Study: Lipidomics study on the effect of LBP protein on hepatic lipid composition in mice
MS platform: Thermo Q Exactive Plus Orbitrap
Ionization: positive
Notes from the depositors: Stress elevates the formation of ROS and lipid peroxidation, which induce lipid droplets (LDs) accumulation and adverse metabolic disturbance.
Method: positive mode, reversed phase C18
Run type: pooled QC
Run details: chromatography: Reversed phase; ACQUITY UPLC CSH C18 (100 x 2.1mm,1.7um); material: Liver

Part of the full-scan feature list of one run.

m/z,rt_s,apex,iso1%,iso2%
721.5838,468,4.1e6,60,-
1210.8079,468,2.3e6,80,-
810.5109,468,1.8e6,-,-
1594.0813,469,1.3e7,100,52
201.6386,469,1.1e7,13,-
828.5488,469,8.6e6,64,-
201.6446,469,7.5e6,-,-
1544.0657,469,7.2e6,97,53
201.8893,469,6.1e6,-,-
1576.0312,469,4.2e6,106,66
201.8953,469,3.9e6,-,-
766.5376,469,2.7e6,-,-
647.5035,469,2.1e6,-,-
844.5214,469,1.5e6,-,-
692.5234,469,1.4e6,-,-
1636.1266,469,1.3e6,-,-
1568.0652,470,6.1e6,97,57
301.2240,470,3.3e6,-,-
1598.1060,470,1.6e6,-,-
1574.1095,470,1.2e6,-,-
1536.0977,471,1.3e7,103,53
1560.0955,471,6.5e6,74,-
802.5343,471,5.7e6,-,-
814.5590,471,4.8e6,44,-
1638.1418,471,1.4e6,78,-
1518.0493,473,3.2e6,111,-
1494.0486,473,2.7e6,101,-
784.5497,473,2.1e6,-,-
597.4881,473,1.6e6,-,-
1526.0170,473,1.4e6,107,-
842.5888,475,5.7e6,40,-
803.5385,475,2.8e6,-,-
339.2882,475,2.1e6,-,-
337.2725,475,1.6e6,-,-
1542.0484,475,1.6e6,-,-
726.5297,476,1.3e7,47,-
850.5952,476,2.0e6,64,-
1503.0597,476,1.8e6,-,-
742.5369,476,1.7e6,-,-
769.4974,476,1.6e6,-,-
